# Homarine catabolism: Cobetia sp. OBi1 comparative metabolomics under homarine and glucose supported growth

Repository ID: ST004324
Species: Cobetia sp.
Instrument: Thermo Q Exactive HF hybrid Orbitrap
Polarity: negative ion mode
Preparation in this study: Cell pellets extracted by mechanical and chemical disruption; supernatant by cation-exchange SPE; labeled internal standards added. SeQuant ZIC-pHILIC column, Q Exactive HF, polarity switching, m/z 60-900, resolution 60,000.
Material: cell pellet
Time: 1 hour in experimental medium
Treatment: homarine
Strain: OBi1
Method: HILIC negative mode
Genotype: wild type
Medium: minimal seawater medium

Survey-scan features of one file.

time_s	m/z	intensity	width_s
118	76.987	2.2e5	6
118	163.062	1.8e5	4
118	122.035	1.4e5	6
118	66.008	1.3e5	13
118	95.975	9.6e4	129
118	76.003	7.6e4	8
118	104.024	4.6e4	17
118	85.040	3.2e4	26
118	163.039	3.1e4	6
119	129.055	2.1e5	12
119	199.007	8.4e4	6
119	241.217	3.1e4	33
119	337.331	3.1e4	26
119	175.097	3.0e4	9
119	141.091	2.8e4	8
120	149.060	1.3e5	6
120	183.102	1.2e5	7
120	137.023	6.3e4	6
120	227.124	3.9e4	15
120	63.991	3.6e4	12
120	145.013	3.6e4	42
120	111.008	3.4e4	22
120	135.044	3.0e4	17
121	296.142	6.7e4	14
121	199.097	3.9e4	25
121	265.157	3.2e4	46
123	61.001	1.7e5	13
123	159.102	9.2e4	8
123	149.076	7.4e4	11
123	98.035	3.7e4	17
123	61.009	3.1e4	29
124	171.011	2.6e5	7
125	148.070	4.3e4	21
125	173.046	3.7e4	16
125	133.040	3.7e4	11
125	119.024	3.3e4	10
126	109.941	4.3e4	67
126	326.188	3.6e4	31
126	250.036	3.4e4	14
127	66.009	1.1e5	6
127	90.009	6.3e4	6
127	172.062	4.5e4	6
127	187.061	3.6e4	21
127	112.039	3.6e4	41
128	61.027	3.7e4	6
128	214.145	3.4e4	5
129	157.086	9.9e4	26
129	227.121	4.0e4	27
130	173.081	9.7e4	8
130	173.118	8.1e4	9
131	159.029	4.4e4	8
131	140.071	3.8e4	11
131	84.044	2.8e4	9
132	116.933	2.5e5	10
132	95.984	3.1e4	20
132	146.965	2.8e4	9
133	115.039	2.1e5	6
133	131.035	1.0e5	5
133	169.086	7.4e4	7
133	108.019	7.0e4	14
133	359.098	4.5e4	5
133	162.078	3.4e4	14
134	61.017	1.2e5	4
134	241.073	4.3e4	9
134	179.034	3.3e4	4
135	339.078	2.4e5	5
135	261.134	1.1e5	4
135	92.020	1.1e5	5
135	74.990	9.1e4	5
135	93.018	8.0e4	5
135	167.087	5.4e4	5
135	229.050	3.8e4	5
135	201.124	3.6e4	6
135	149.000	3.5e4	4
136	159.102	2.5e5	4
136	103.039	2.3e5	4
136	136.070	1.7e5	5
136	143.070	1.6e5	5
136	93.000	1.4e5	5
136	670.263	1.2e5	4
136	145.086	7.9e4	3
136	161.082	5.9e4	14
136	156.996	5.1e4	5
136	151.039	4.9e4	12
136	185.081	4.8e4	8
136	201.113	4.5e4	8
136	127.039	4.0e4	13
136	113.060	3.6e4	53
137	186.113	2.7e5	3
137	113.035	2.5e5	7
137	312.171	2.2e5	4
137	129.055	1.6e5	7
137	117.055	1.5e5	4
137	171.024	1.1e5	3
137	313.176	8.7e4	3
137	187.097	6.5e4	5
137	133.991	4.9e4	13
137	93.019	3.6e4	31
137	185.056	3.4e4	7
138	99.008	1.9e5	9
138	131.034	1.1e5	6
140	169.097	1.3e5	129
140	95.975	9.7e4	58
141	623.299	5.0e4	8
141	210.931	2.9e4	42
142	339.904	2.2e5	52
142	173.957	2.1e5	113
142	174.954	1.4e5	47
142	125.899	8.3e4	23
142	170.081	4.3e4	31
142	137.940	4.1e4	28
142	560.876	4.0e4	9
142	103.014	3.5e4	55
142	127.896	3.3e4	44
142	346.872	3.0e4	20
143	117.928	9.1e4	118
143	188.092	5.9e4	20
143	107.933	5.7e4	19
143	212.134	4.5e4	16
143	234.932	4.2e4	39
143	61.004	4.0e4	22
143	196.866	2.9e4	6
143	250.037	2.9e4	8
144	194.939	1.7e5	147
144	203.869	4.2e4	28
145	123.901	2.3e5	51
145	212.834	3.6e4	10
146	102.055	1.8e5	227
146	310.902	1.5e5	114
146	105.935	1.1e5	43
146	292.892	9.1e4	103
146	205.867	3.3e4	19
147	366.035	4.2e4	14
147	206.046	4.2e4	76
147	227.116	4.0e4	41
147	233.924	3.6e4	115
147	117.091	3.1e4	42
148	157.011	6.5e4	20
148	61.036	5.0e4	37
150	61.027	4.7e4	30
150	134.046	4.5e4	22
153	140.009	9.5e4	31
153	298.957	4.7e4	18
153	98.955	4.3e4	69
153	139.975	3.6e4	42
154	167.057	9.3e4	240
154	80.916	3.3e4	18
156	145.051	2.8e5	4
156	121.051	2.1e5	4
156	130.040	2.1e5	4
156	136.051	1.9e5	4
156	148.051	1.8e5	4
156	163.062	1.7e5	4
156	76.987	1.6e5	5
156	118.040	1.5e5	4
156	133.051	1.5e5	4
156	150.066	1.3e5	4
156	122.035	1.3e5	4
156	66.008	1.3e5	6
156	157.051	1.2e5	5
156	171.067	1.2e5	4
156	159.066	1.1e5	4
156	186.078	9.6e4	8
156	93.008	9.1e4	11
156	90.009	7.8e4	7
156	116.024	7.7e4	7
156	135.067	7.4e4	7
156	144.056	7.2e4	5
156	162.078	6.5e4	11
156	98.035	4.0e4	15
156	132.867	3.2e4	37
157	236.953	3.9e4	36
157	91.039	3.5e4	58
160	313.931	9.6e4	69
160	134.972	3.4e4	35
161	232.924	2.3e5	111
161	304.079	1.1e5	29
161	61.004	5.7e4	19
161	248.582	3.7e4	42
161	337.331	3.0e4	8
162	126.038	3.7e4	31
162	98.966	3.6e4	44
162	94.997	3.2e4	16
162	88.987	2.9e4	17
163	146.965	3.5e4	35
164	156.943	3.7e4	74
165	168.049	7.7e4	236
166	241.083	9.9e4	36
168	109.941	3.1e4	22
169	125.899	6.6e4	17
170	257.239	3.6e4	62
171	212.133	6.2e4	16
171	94.037	4.2e4	20
171	135.035	3.5e4	18
172	122.035	7.2e4	5
172	61.036	6.1e4	25
172	227.111	4.9e4	42
172	158.016	4.2e4	133
172	185.010	2.9e4	52
173	212.017	7.2e4	19
173	61.027	5.8e4	24
173	332.884	3.5e4	116
174	101.034	3.6e4	43
174	132.928	3.0e4	17
175	82.029	2.8e5	5
175	136.051	2.5e5	5
175	121.051	2.4e5	5
175	95.024	2.4e5	8
175	81.045	2.4e5	5
175	163.062	2.4e5	5
175	111.055	2.3e5	5
175	99.019	2.2e5	6
175	110.035	2.2e5	7
175	134.035	2.0e5	7
175	122.035	2.0e5	4
175	97.040	1.9e5	5
175	76.987	1.9e5	8
175	147.066	1.8e5	12
175	118.040	1.8e5	5
175	66.008	1.8e5	5
175	113.035	1.7e5	67
175	148.051	1.7e5	5
175	159.067	1.7e5	5
175	61.115	1.6e5	38
175	69.008	1.4e5	4
175	177.077	1.4e5	5
175	96.056	1.3e5	9
175	108.056	1.2e5	4
175	67.029	1.1e5	5
175	93.008	1.1e5	4
175	162.066	1.1e5	5
175	84.019	1.0e5	6
175	173.083	9.9e4	6
175	146.071	9.2e4	4
175	198.078	7.4e4	6
175	162.078	7.2e4	4
175	161.082	6.0e4	8
175	225.089	5.7e4	14
175	152.046	5.2e4	13
175	123.019	4.7e4	23
175	190.073	4.6e4	5
175	89.013	4.1e4	12
175	110.024	3.8e4	27
175	93.045	2.9e4	9
176	120.056	2.9e5	5
176	150.066	1.9e5	5
176	124.050	1.7e5	5
176	138.066	1.6e5	4
176	186.078	1.4e5	4
176	131.035	1.4e5	5
176	107.024	1.2e5	8
176	108.019	9.9e4	7
176	175.062	9.2e4	6
176	121.040	9.0e4	5
176	189.077	7.8e4	5
176	165.077	7.6e4	4
176	149.046	7.2e4	5
176	161.045	6.1e4	6
176	127.050	5.3e4	10
176	173.046	4.6e4	18
176	187.062	4.3e4	9
176	200.094	3.8e4	17
176	131.064	3.7e4	16
176	116.034	3.6e4	4
176	241.217	3.0e4	51
177	241.072	3.3e4	15
177	159.011	2.8e4	59
178	212.131	6.6e4	41
178	311.902	3.9e4	94
178	258.081	3.0e4	8
179	130.930	5.6e4	41
179	123.008	2.9e4	10
180	336.899	6.1e4	85
180	127.039	3.3e4	25
181	61.998	1.1e5	23
181	128.053	8.2e4	20
181	145.013	3.6e4	99
181	156.996	3.2e4	18
182	133.991	2.0e5	23
182	61.004	6.4e4	29
182	212.019	6.1e4	11
182	111.008	3.3e4	64
183	61.001	2.8e5	16
183	105.045	2.7e5	4
183	133.051	2.7e5	4
183	130.040	2.6e5	4
183	148.051	2.5e5	4
183	159.067	2.1e5	4
183	150.066	1.9e5	4
183	171.067	1.8e5	4
183	157.051	1.8e5	4
183	186.078	1.7e5	5
183	138.066	1.7e5	4
183	131.035	1.7e5	9
183	177.077	1.6e5	5
183	66.008	1.5e5	7
183	65.997	1.3e5	5
183	149.046	1.2e5	5
183	172.062	1.2e5	9
183	134.071	1.2e5	6
183	108.019	1.1e5	6
183	135.067	1.0e5	5
183	90.009	9.9e4	19
183	144.056	9.3e4	14
183	116.024	9.2e4	6
183	190.073	7.0e4	5
183	135.055	6.9e4	9
183	84.019	6.2e4	4
183	119.060	5.1e4	12
183	146.035	4.7e4	21
183	98.035	4.6e4	7
183	119.024	4.3e4	15
183	93.020	4.1e4	19
183	146.096	3.1e4	107
184	130.057	6.3e4	12
186	414.876	3.0e4	29
187	157.086	3.3e4	40
189	61.010	3.2e4	6
190	61.017	1.3e5	7
190	116.034	3.0e4	27
191	157.011	7.8e4	42
191	208.934	5.8e4	52
191	248.582	3.9e4	9
191	366.035	3.6e4	72
191	132.928	3.1e4	16
192	155.946	6.4e4	100
192	78.966	6.2e4	129
192	156.943	5.2e4	23
192	265.157	4.3e4	13
192	241.072	3.4e4	9
192	265.148	3.0e4	13
196	61.027	6.2e4	35
196	174.961	3.4e4	43
198	292.192	4.1e4	12
198	93.000	3.0e4	18
199	238.128	5.3e4	92
199	134.972	3.4e4	52
202	107.043	1.6e5	10
202	104.024	5.7e4	14
203	134.046	6.0e4	12
205	169.069	2.0e5	20
205	227.106	5.4e4	30
206	109.941	2.9e4	23
207	121.051	2.5e5	6
207	148.051	1.7e5	15
207	173.082	1.1e5	7
207	162.066	9.8e4	14
207	135.055	5.7e4	10
207	162.078	5.6e4	13
207	148.062	5.2e4	8
207	164.082	4.6e4	11
207	133.040	4.3e4	17
207	165.077	3.8e4	15
207	239.105	3.4e4	16
207	152.046	3.4e4	16
207	203.093	3.0e4	10
208	116.933	2.2e5	17
208	129.030	3.6e4	42
208	188.002	3.2e4	15
208	159.011	3.2e4	43
208	269.249	3.1e4	17
209	141.074	3.8e4	20
210	133.051	2.6e5	3
210	105.045	2.6e5	5
210	130.040	2.5e5	9
210	171.067	2.3e5	4
210	118.040	2.2e5	9
210	157.051	2.1e5	4
210	131.035	2.0e5	3
210	163.062	1.9e5	5
210	136.051	1.8e5	16
210	159.067	1.7e5	4
210	147.067	1.7e5	15
210	150.066	1.6e5	8
210	96.056	1.3e5	15
210	122.035	1.3e5	14
210	90.009	1.2e5	12
210	146.071	1.1e5	8
210	116.024	1.0e5	8
210	175.062	9.7e4	16
210	198.078	9.6e4	7
210	144.056	9.2e4	7
210	93.008	8.8e4	7
210	89.013	8.8e4	14
210	119.060	7.9e4	8
210	161.082	7.5e4	6
210	172.062	7.4e4	6
210	135.067	7.4e4	22
210	225.089	6.8e4	9
210	190.073	6.1e4	9
210	185.082	6.0e4	18
210	119.024	5.9e4	14
210	200.094	5.7e4	13
210	160.051	5.6e4	9
210	187.062	5.3e4	20
210	123.067	5.2e4	12
210	196.062	5.1e4	10
210	107.037	5.0e4	31
210	146.035	5.0e4	8
210	160.062	5.0e4	13
